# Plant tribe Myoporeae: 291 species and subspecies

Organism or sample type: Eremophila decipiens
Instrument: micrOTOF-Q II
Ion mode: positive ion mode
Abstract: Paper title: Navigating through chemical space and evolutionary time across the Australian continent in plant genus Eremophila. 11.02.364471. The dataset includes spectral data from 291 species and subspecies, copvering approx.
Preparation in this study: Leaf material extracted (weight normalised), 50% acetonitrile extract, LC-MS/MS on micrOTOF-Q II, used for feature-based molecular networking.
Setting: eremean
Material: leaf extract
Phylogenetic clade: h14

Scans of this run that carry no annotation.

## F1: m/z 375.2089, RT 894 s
147.0821;4.1  161.0942;22.9  187.0769;5.5  189.0919;6.4  191.0693;13.4  203.0651;5.3  205.0849;100.0  206.0862;8.4  207.1050;4.6  219.0963;7.6  219.1433;4.3  247.0943;11.3  257.1151;7.7  259.1269;4.4  259.1593;7.2  299.2102;5.1  315.1892;4.6  329.1775;10.9  361.2057;4.4  375.2144;10.3

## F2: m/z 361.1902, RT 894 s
93.0700;70.6  94.0748;10.2  95.0489;7.1  95.0858;9.9  121.0646;11.6  161.0942;5.3  187.0742;7.3  189.0919;18.2  191.1071;9.1  205.0860;11.1  207.1017;35.2  213.0900;7.3  217.0868;7.2  231.1032;19.9  232.1071;8.5  245.1151;12.1  271.1293;9.1  283.1686;8.0  301.1783;26.2  302.1816;6.5  329.1738;100.0  330.1772;15.0

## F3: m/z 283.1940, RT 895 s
171.0777;22.8  171.9212;25.3  173.1086;22.1  185.1022;37.4  194.1006;17.8  198.0938;18.5  199.1190;29.5  213.1272;72.6  215.1440;23.9  216.1392;18.5  226.1387;26.0  227.1462;100.0  228.1514;27.4  229.1509;25.3  240.1501;18.1  241.1597;77.9  255.1634;18.9

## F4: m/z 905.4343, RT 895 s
109.1004;5.5  123.1148;12.6  189.0531;16.5  203.0644;6.9  207.0648;7.3  215.0661;6.8  257.1150;4.0  285.1425;7.6  313.1790;100.0  314.1812;21.6  314.2367;5.5  331.1888;57.9  332.1900;13.5

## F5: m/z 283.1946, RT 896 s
159.0862;17.2  171.0770;47.5  173.0992;16.2  185.0939;40.5  188.1180;16.6  197.0882;18.2  199.1086;34.7  200.1273;22.6  213.1296;43.0  215.1428;20.1  224.1534;21.3  225.1214;17.5  227.1429;100.0  228.1414;51.9  240.1538;28.0  241.1582;69.1

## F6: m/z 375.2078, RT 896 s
161.0971;31.0  162.0876;7.4  187.0730;9.5  191.0673;15.0  205.0860;100.0  217.1191;7.8  219.0959;8.5  219.1450;7.4  221.0872;11.5  231.1362;10.0  245.0746;21.3  245.1171;15.0  245.1455;22.6  247.0888;7.4  259.1739;7.9  283.2073;10.6  299.2052;8.5  301.1903;11.0  315.1918;15.1  329.1760;58.5  361.1985;11.1  375.2118;29.7

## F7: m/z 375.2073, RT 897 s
95.0919;8.8  161.1014;12.6  189.0949;10.6  201.0861;9.6  203.0689;16.7  205.0855;100.0  206.0848;12.0  207.1015;23.4  215.1138;10.1  219.0967;9.6  221.0817;12.2  233.1221;9.3  243.1330;7.9  247.0913;16.0  257.1184;11.1  259.1298;11.0  283.2027;19.2  301.1747;11.5  315.2008;13.1  329.1711;84.2  361.1990;24.4  375.2087;12.6

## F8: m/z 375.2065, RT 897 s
161.0963;21.1  189.0904;11.2  191.0716;17.9  203.0677;20.6  205.0882;100.0  217.1059;9.0  221.0783;17.8  245.0770;16.8  245.1208;9.2  245.1509;13.6  246.0835;7.7  247.0975;11.7  259.1295;11.5  283.2064;8.1  297.1889;8.1  301.1773;23.3  315.1609;10.9  315.2041;16.1  316.2043;9.3  329.1772;62.8  361.2097;17.9  375.2099;20.8

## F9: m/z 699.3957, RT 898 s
203.0708;5.0  275.1265;5.8  313.1764;19.1  314.1880;5.9  329.1729;4.4  331.1910;100.0  331.3530;4.1  332.1912;20.3  333.2054;25.5  349.2010;28.1  350.2090;5.8  663.3980;4.4  663.4747;5.4  681.3965;17.7  682.3992;10.6

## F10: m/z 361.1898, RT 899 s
91.0559;5.1  93.0698;47.2  95.0860;6.9  121.0643;9.5  159.0811;5.2  187.0760;6.8  189.0909;12.2  191.1075;10.5  205.0851;9.4  207.1012;23.7  213.0917;8.7  217.0858;7.9  229.1210;6.9  231.1024;16.9  232.1064;6.5  245.1178;10.1  271.1367;9.5  283.1695;6.6  301.1786;27.9  311.1636;6.7  329.1743;100.0  330.1798;19.3

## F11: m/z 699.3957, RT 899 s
203.0766;7.4  215.0726;7.5  221.0777;8.2  257.1217;7.4  275.1194;6.4  313.1807;33.2  314.1714;8.2  315.2058;5.1  331.1909;100.0  332.1966;19.7  333.2108;32.8  334.2107;9.9  349.1988;44.8  350.2131;12.2  350.2941;4.7  351.2156;10.7  653.9437;4.9  663.3850;8.6  663.4409;6.4  681.3959;41.8  682.3898;22.6  683.4009;5.1

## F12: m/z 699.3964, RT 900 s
221.0886;9.6  257.1151;8.0  269.1862;7.8  275.1302;7.2  313.1833;29.7  314.1827;6.4  331.1891;100.0  332.1910;28.1  333.2059;23.7  334.2129;7.9  349.2018;31.3  350.2069;9.2  663.3726;7.8  681.3976;46.1  682.4044;14.2  683.3907;8.3

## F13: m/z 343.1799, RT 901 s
109.1009;11.3  147.0829;15.1  159.0470;10.5  173.0597;10.0  179.0694;12.9  185.0924;16.1  187.0785;28.4  191.0703;37.3  201.0925;100.0  202.0910;20.9  205.0859;13.5  213.0929;34.4  214.0964;16.3  217.0817;14.0  219.1026;23.8  227.1054;19.4  233.1158;89.1  234.1228;12.6  245.1173;17.5  283.1685;11.4  311.1679;18.6  312.1757;9.9

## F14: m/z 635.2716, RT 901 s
553.4036;97.0  617.2646;100.0

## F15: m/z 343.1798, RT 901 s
147.0818;17.7  173.0631;15.7  173.0943;9.8  187.0766;34.4  188.0760;12.2  191.0709;52.0  199.0722;11.8  201.0927;78.1  202.0962;14.9  203.0717;13.6  205.0881;24.4  213.0938;47.2  214.0942;9.4  219.1010;9.5  225.1241;10.0  227.1044;14.1  231.1044;9.4  233.1166;100.0  234.1178;20.2  245.1158;34.0  283.1695;15.6  311.1692;32.7

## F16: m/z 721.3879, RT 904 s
219.1018;14.9  233.1153;86.7  234.1145;13.2  311.1675;9.6  315.1922;16.1  329.1697;12.3  329.2278;5.1  343.1869;100.0  344.1881;22.8  344.3321;5.0  345.1886;5.2  360.1370;5.6  361.1977;96.4  362.2035;18.9

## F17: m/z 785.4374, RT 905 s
263.0868;14.2  264.0934;9.1  315.1897;10.1  333.1981;28.0  334.2011;8.8  357.2015;27.2  358.2109;6.5  375.2144;100.0  376.2208;20.8  392.3616;5.0  393.2346;17.2  394.2350;14.6

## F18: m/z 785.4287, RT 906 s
263.0931;10.2  264.0819;6.4  315.1869;7.0  333.2076;20.5  334.2001;7.7  357.2155;14.8  357.2726;4.0  360.2250;5.6  375.2177;100.0  376.2270;30.6  377.2189;4.7  393.2234;34.1  393.4744;4.7  394.2288;15.8  398.0350;4.8

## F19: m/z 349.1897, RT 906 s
69.0679;16.9  137.0657;10.7  163.0425;12.1  177.0863;12.4  181.0570;11.0  187.0475;10.1  189.0560;83.9  201.0710;13.1  202.0551;12.4  203.0711;100.0  204.0692;11.0  205.0853;11.1  207.0648;61.0  217.0835;10.7  219.0636;13.4  221.0797;70.4  229.0884;16.2  235.0956;12.9  259.1440;10.9  313.1809;16.7  315.1941;10.3  331.1863;11.5

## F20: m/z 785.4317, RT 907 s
263.0930;15.0  315.1966;7.0  333.2082;24.0  357.2067;8.7  370.4122;4.3  375.2157;100.0  376.2208;24.3  377.2087;5.8  393.2262;33.9  394.2219;7.1

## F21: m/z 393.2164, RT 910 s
181.0480;9.8  203.0704;41.3  205.0867;22.3  207.0669;10.1  217.0849;19.4  217.1199;9.5  221.0803;87.0  222.0841;16.4  231.0989;17.5  245.0791;38.8  259.1342;36.4  263.0880;23.2  273.1841;8.1  287.1908;7.2  297.1840;8.1  315.1939;100.0  316.1958;22.1  333.2007;14.8  357.2047;49.6  358.2020;11.7  375.2140;18.7  376.2552;20.3

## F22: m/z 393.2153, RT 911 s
203.0721;50.0  204.0733;14.1  205.0858;9.7  207.0649;19.8  217.0850;12.8  221.0811;100.0  222.0818;12.0  231.0995;13.6  245.0817;26.1  245.1542;18.3  246.0844;13.2  259.1335;32.7  263.0868;27.2  297.1898;12.5  315.1965;96.8  316.1993;30.0  333.2104;9.4  357.2065;52.6  358.2108;9.4  375.2122;25.5  376.2484;20.5  377.2623;9.3

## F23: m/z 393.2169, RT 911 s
203.0694;42.1  205.0833;11.7  207.0656;8.3  217.0861;8.0  221.0819;82.4  222.0828;9.6  231.1037;13.6  245.0813;31.7  245.1487;17.0  246.0857;6.6  259.1333;32.5  263.0902;22.4  273.1820;10.5  287.1983;7.0  297.1861;7.5  315.1958;100.0  316.1987;21.8  333.1990;11.5  357.2042;28.0  358.2074;13.1  375.2147;19.4  376.2610;13.9

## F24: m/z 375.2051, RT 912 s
163.0379;8.2  189.0527;11.5  191.0733;8.5  203.0690;82.3  205.0848;28.0  207.0645;12.0  213.0806;10.7  217.0867;14.6  221.0814;66.2  231.1066;22.8  232.1322;8.4  245.0814;88.4  245.1536;31.4  246.0842;20.4  259.1394;45.5  260.1382;15.6  263.0980;10.9  287.2027;16.3  315.1964;100.0  316.1938;24.2  357.2134;20.1  358.2124;8.8

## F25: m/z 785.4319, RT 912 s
263.0898;15.2  315.1958;5.2  333.2062;21.5  334.2097;4.5  357.2068;14.9  358.2083;4.5  375.2171;100.0  376.2198;24.4  393.2262;25.9  394.2277;6.0

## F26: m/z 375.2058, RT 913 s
163.0371;16.8  189.0573;15.6  191.1016;9.5  203.0721;73.6  204.0772;9.3  205.0831;25.2  205.1218;12.9  207.0667;12.7  217.0830;30.0  217.1171;9.8  221.0787;59.7  222.0846;14.8  231.0997;21.6  245.0806;99.7  245.1381;37.4  246.0847;27.5  259.1310;42.8  263.0923;23.0  273.1868;18.6  315.1970;100.0  316.1985;37.7  357.2070;21.4

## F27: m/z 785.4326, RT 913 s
263.0914;14.2  315.1956;4.3  333.2053;18.8  357.2049;12.4  375.2156;100.0  376.2198;22.8  393.2266;24.2  394.2308;6.4

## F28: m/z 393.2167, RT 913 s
203.0695;47.1  205.0852;10.6  207.0656;9.5  217.0847;11.5  221.0806;74.4  222.0833;10.2  231.1010;10.3  245.0809;30.3  245.1497;17.4  246.0843;6.7  259.1333;34.2  263.0910;23.4  264.0934;6.2  273.1856;9.9  287.2000;9.5  297.1820;6.1  315.1948;100.0  316.1986;22.2  333.2040;8.9  357.2049;39.6  358.2088;10.4  375.2173;20.1

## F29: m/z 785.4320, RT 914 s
263.0905;13.4  315.1961;4.2  333.2047;18.7  357.2040;13.6  375.2156;100.0  376.2192;24.1  393.2267;25.7  394.2285;6.0

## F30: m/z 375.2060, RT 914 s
189.0528;15.9  191.0695;8.7  203.0708;63.7  205.0849;16.1  207.0676;17.4  217.0851;21.2  221.0787;66.0  222.0860;8.6  231.0985;17.5  231.1418;10.9  245.0804;100.0  245.1477;23.4  246.0873;33.9  259.1302;59.6  259.2043;8.1  260.1389;12.5  263.0905;18.6  273.1835;9.4  287.1982;10.1  315.1955;92.5  316.1970;27.0  357.2065;21.9

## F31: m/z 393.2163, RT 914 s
203.0701;33.6  204.0724;5.4  205.0846;9.8  207.0673;7.8  217.0856;12.4  221.0810;73.8  222.0845;7.2  231.1012;14.4  245.0821;31.8  245.1495;14.1  259.1330;32.2  260.1360;5.8  263.0909;26.6  273.1840;7.4  287.2013;10.6  297.1841;5.6  315.1957;100.0  316.1976;19.2  333.2062;12.0  357.2048;36.7  358.2072;9.6  375.2174;19.2

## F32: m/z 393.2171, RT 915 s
203.0701;38.5  205.0851;9.8  207.0654;7.2  217.0874;11.2  221.0809;74.6  222.0844;8.4  231.1015;11.4  245.0826;27.4  245.1508;14.3  259.1333;32.4  260.1337;7.0  263.0897;27.5  273.1804;7.9  287.1993;8.3  297.1852;7.2  315.1951;100.0  316.1971;20.4  333.2053;9.8  357.2041;38.5  358.2112;9.1  375.2168;19.2  376.2202;6.8

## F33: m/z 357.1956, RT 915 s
175.0765;16.4  177.0500;28.9  177.0919;21.9  189.0925;23.7  191.0730;26.0  199.1116;14.2  203.0749;26.7  205.0870;66.0  213.1278;17.5  217.0846;34.4  217.1201;24.3  231.1017;42.2  231.1346;42.8  241.1191;14.6  245.1152;49.8  245.1539;81.2  246.1588;12.0  259.1327;100.0  273.1828;12.6  287.1982;13.1  297.1891;16.0  315.1951;84.1

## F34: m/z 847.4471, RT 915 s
263.0913;11.3  315.1943;18.2  316.1975;4.3  333.2040;19.8  334.2081;4.5  357.2044;10.4  375.2164;100.0  376.2195;24.5  393.2263;38.4  394.2326;6.7

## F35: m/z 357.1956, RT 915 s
163.0701;12.2  175.0766;19.3  177.0535;15.8  177.0909;28.6  189.0930;23.7  191.0722;27.0  203.0706;18.4  203.1066;19.6  205.0866;59.0  217.0834;39.9  217.1193;18.7  227.1431;16.1  231.1045;31.0  231.1391;40.3  245.1167;38.5  245.1549;64.0  259.1342;100.0  260.1375;17.1  287.1968;17.8  297.1779;23.1  315.1923;71.9  316.1986;20.8

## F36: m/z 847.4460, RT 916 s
263.0901;13.5  315.1939;23.4  316.1977;6.1  333.2039;20.4  334.2117;4.2  357.2028;11.0  375.2162;100.0  376.2178;26.4  393.2259;38.2  394.2267;8.3

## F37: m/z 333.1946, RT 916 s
163.0385;6.7  165.0517;5.6  175.0716;5.5  181.0446;4.3  189.0548;14.8  203.0713;100.0  204.0733;8.3  207.0666;15.1  217.0859;9.6  221.0808;54.7  222.0876;4.9  259.1391;4.1  315.1941;21.1  316.2029;7.0

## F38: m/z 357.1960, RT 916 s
163.0739;13.9  175.0744;14.0  177.0581;20.6  177.0885;19.1  189.0935;20.1  191.0717;22.3  203.0683;27.4  203.1053;16.1  205.0865;61.1  217.0862;27.0  217.1151;18.1  227.1428;13.9  231.1001;38.5  231.1311;24.1  245.1493;49.1  246.1534;13.2  259.1301;100.0  260.1333;22.4  297.1840;23.2  315.1951;84.6  316.1977;12.7  357.2010;13.3

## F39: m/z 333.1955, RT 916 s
163.0363;5.4  189.0548;20.6  203.0702;100.0  204.0718;16.2  217.0860;5.6  221.0805;29.5  222.0801;9.9  231.1292;4.1  259.1289;5.9  315.1920;11.6

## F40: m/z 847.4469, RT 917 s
263.0911;9.5  315.1931;21.2  333.2033;24.5  334.2102;4.1  357.2094;11.1  375.2154;100.0  376.2184;26.2  393.2247;31.8  394.2285;7.7  437.2310;4.7

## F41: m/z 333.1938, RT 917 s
163.0366;8.0  177.0912;4.6  189.0562;14.8  203.0701;100.0  204.0768;10.8  207.0654;5.5  217.0938;5.1  221.0814;42.5  222.0820;9.8  315.1941;18.9

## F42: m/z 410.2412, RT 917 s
203.0701;13.2  205.0887;4.8  221.0805;64.8  222.0867;10.1  231.1338;7.4  245.0846;19.4  245.1487;11.7  247.0989;5.1  259.1328;25.0  260.1310;4.7  263.0908;46.6  264.0976;8.8  273.1824;6.2  287.2000;5.0  315.1939;100.0  316.2000;17.5  333.2033;28.2  334.2068;7.6  357.2065;87.0  358.2064;26.1  375.2138;39.6  376.2197;10.1

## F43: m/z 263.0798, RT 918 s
175.0732;5.5  203.0703;100.0  204.0704;12.5  221.0806;13.0

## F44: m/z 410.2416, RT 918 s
203.0710;18.0  217.0858;5.9  221.0799;71.2  222.0858;9.1  231.0980;11.2  235.1012;4.3  245.0806;19.1  246.0829;4.7  259.1326;19.0  263.0915;39.2  264.0931;9.3  273.1829;4.9  287.1919;4.6  315.1954;86.1  316.1944;16.7  333.2095;20.6  334.2044;5.7  357.2020;100.0  358.2102;21.4  359.2139;5.0  375.2133;32.2  376.2214;9.9

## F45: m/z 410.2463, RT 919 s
203.0696;16.2  205.0885;5.1  217.0882;11.0  221.0802;67.8  222.0817;8.8  245.0841;26.9  245.1443;13.6  246.0866;5.0  259.1320;24.7  260.1392;5.7  263.0916;55.2  264.0947;11.7  273.1906;7.7  297.1855;4.8  315.1937;100.0  316.2022;23.1  333.2062;21.9  334.2050;6.1  357.2052;96.9  358.2087;29.5  375.2148;30.7  376.2197;12.3

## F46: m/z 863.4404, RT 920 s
207.0624;6.4  263.0910;13.6  315.1880;5.4  333.2065;12.4  334.2157;10.9  349.2037;22.3  351.2280;5.2  357.2121;8.3  358.2123;4.9  375.2168;100.0  376.2232;22.4  393.2278;56.1  394.2300;17.4  395.2538;4.7  410.2447;5.7  599.6515;5.2

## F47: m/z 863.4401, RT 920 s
207.0716;10.4  221.0794;4.3  263.0905;16.7  264.0875;4.0  315.1942;6.4  331.1823;9.9  333.2043;13.2  349.2017;28.1  357.2021;14.2  358.1926;5.6  375.2169;100.0  375.3232;7.3  376.2209;39.3  377.2205;5.0  393.2279;44.6  394.2281;15.9  394.3580;4.7  410.2449;6.9

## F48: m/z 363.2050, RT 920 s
69.0675;13.7  85.1023;5.4  115.0596;6.9  173.0654;6.2  175.1063;6.8  187.0746;32.8  191.0671;8.7  205.0856;28.4  219.1001;100.0  220.1088;8.9  220.1325;11.3  233.1145;9.3  237.0729;15.7  243.1820;9.3  261.1492;8.3  285.1814;8.4  287.0975;5.7  313.1913;6.2  331.1781;6.5

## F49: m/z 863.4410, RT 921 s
207.0628;9.2  208.0718;4.5  263.0887;15.5  315.1859;4.6  333.2057;26.7  334.2187;4.2  349.2012;31.2  350.2040;6.2  357.2021;12.6  375.2155;100.0  376.2177;28.7  377.2494;5.1  393.2261;35.2  394.2292;11.7

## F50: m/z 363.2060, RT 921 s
173.0580;5.9  175.1082;4.1  187.0751;26.6  188.0712;5.4  191.0681;6.3  205.0883;18.2  219.1008;100.0  220.0689;4.1  220.1012;14.4  233.1213;7.9  237.0735;10.7  261.1412;4.4  268.1943;4.2  285.1804;11.0  313.1797;4.8  317.1959;4.7

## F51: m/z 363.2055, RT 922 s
187.0773;20.4  205.0846;21.6  219.1017;100.0  220.1046;17.7  221.1181;4.9  233.1221;10.0  237.0751;13.0  257.1893;4.0  285.1840;11.4  313.1761;6.3  317.2036;4.8

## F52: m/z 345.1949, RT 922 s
95.0887;5.9  133.0611;7.7  147.0922;8.0  157.0967;7.7  159.0983;7.8  160.0850;5.8  161.0951;6.4  173.0587;7.8  175.1082;6.9  179.0652;5.6  187.0739;100.0  188.0794;9.5  191.0950;6.0  201.0952;8.4  205.0846;24.5  206.0928;10.3  215.1061;7.6  219.1021;97.2  220.1057;15.2  233.1148;8.6  285.1826;10.9  313.1789;5.6

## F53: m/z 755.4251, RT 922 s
219.1009;6.1  221.0786;4.1  263.0907;16.8  264.0923;4.7  313.1703;4.0  315.2012;5.5  317.2109;7.4  333.2033;36.3  334.2098;6.0  345.2053;28.2  346.2119;12.0  357.2008;21.1  363.2172;35.9  364.2350;7.2  375.2157;100.0  376.2182;19.7  377.2621;4.1  393.2321;28.6  394.2306;5.1

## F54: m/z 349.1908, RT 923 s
69.0703;24.0  123.1186;9.3  187.0378;15.3  189.0540;100.0  190.0577;7.2  191.0798;7.9  201.0547;26.3  203.0714;85.7  204.0784;10.8  207.0646;58.2  208.0640;12.0  215.0656;17.5  217.0857;12.9  219.0592;9.9  221.0829;55.6  221.1388;8.0  229.0822;16.8  231.1051;9.9  231.1344;13.5  247.1134;7.9  249.1248;8.4  331.1901;10.8

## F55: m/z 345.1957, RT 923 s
146.0731;5.6  147.0799;4.8  148.0842;4.4  159.0796;17.2  160.0855;7.6  161.0952;11.5  170.1212;4.6  173.0616;10.8  175.1134;5.3  179.0749;10.0  183.1312;6.8  187.0742;100.0  188.0808;11.9  189.0955;5.5  191.0710;7.0  201.0540;4.2  205.0870;19.9  219.1040;81.3  220.1046;30.7  233.1232;8.0  285.1854;13.8  286.1902;4.4

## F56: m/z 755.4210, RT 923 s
263.0910;23.2  315.1974;9.8  317.2028;7.0  333.2072;31.2  334.2108;11.7  345.2051;33.5  357.2105;16.0  358.2127;5.4  363.2190;33.1  364.2168;9.7  375.2158;100.0  376.2184;23.7  377.2188;6.1  393.2256;19.9  394.2350;4.8

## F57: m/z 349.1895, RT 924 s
69.0693;22.6  109.1020;10.6  177.0871;10.6  187.0379;12.2  188.0426;9.2  189.0545;85.5  190.0584;13.7  201.0525;21.6  203.0681;100.0  204.0767;26.1  207.0638;65.6  215.0686;13.9  217.0847;14.7  221.0834;46.3  229.0876;11.7  230.0786;8.9  243.1008;9.6  247.0960;14.2  257.1215;14.5  313.1770;28.3  314.1788;10.2  331.1860;12.2

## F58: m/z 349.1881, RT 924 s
69.0695;24.4  163.0391;15.4  175.0701;8.9  181.0560;8.1  187.0385;11.8  189.0538;99.4  190.0573;8.9  201.0544;19.3  202.0606;7.0  203.0703;100.0  204.0788;12.9  207.0669;55.3  215.0731;13.9  217.0879;13.6  221.0798;58.6  222.0830;8.0  229.0952;16.6  231.1369;11.3  235.0908;12.4  257.1183;10.7  313.1765;19.1  331.1890;22.1

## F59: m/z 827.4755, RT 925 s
263.0898;10.6  315.1844;12.5  315.2703;5.9  316.1972;4.8  333.2008;22.9  334.2082;7.6  357.2157;13.3  375.2149;100.0  376.2196;31.9  377.2290;5.1  393.2242;33.8  394.2323;11.0  417.2709;5.0  593.5176;4.7

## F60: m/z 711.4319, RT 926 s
221.0850;4.4  263.0926;19.2  264.0952;4.4  315.1967;7.4  333.2041;28.4  334.2059;6.5  357.2009;34.0  358.2152;5.2  375.2140;100.0  376.2191;22.4  377.2180;7.0  393.2260;17.4  394.2436;6.4

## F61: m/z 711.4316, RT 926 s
221.0752;4.3  263.0876;16.6  264.0964;4.5  301.2119;4.1  315.1924;9.6  333.2055;25.9  334.2106;5.6  357.2050;23.1  358.2146;5.2  375.2159;100.0  376.2214;27.2  393.2292;21.6  394.2253;7.2

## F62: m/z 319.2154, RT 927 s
91.0523;4.4  105.0674;6.0  117.0712;10.3  131.0851;7.8  143.0856;4.5  145.1011;75.7  146.1067;4.3  159.1140;4.5  161.0594;5.4  173.0944;7.7  175.0731;14.8  189.0904;100.0  190.0946;12.2  203.1075;12.2

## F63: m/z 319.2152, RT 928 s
117.0695;11.1  131.0868;8.3  145.1011;71.3  146.1058;6.0  161.0607;4.7  171.0806;5.3  173.0958;7.6  175.0756;16.1  189.0901;100.0  190.0910;13.8  203.1092;9.1
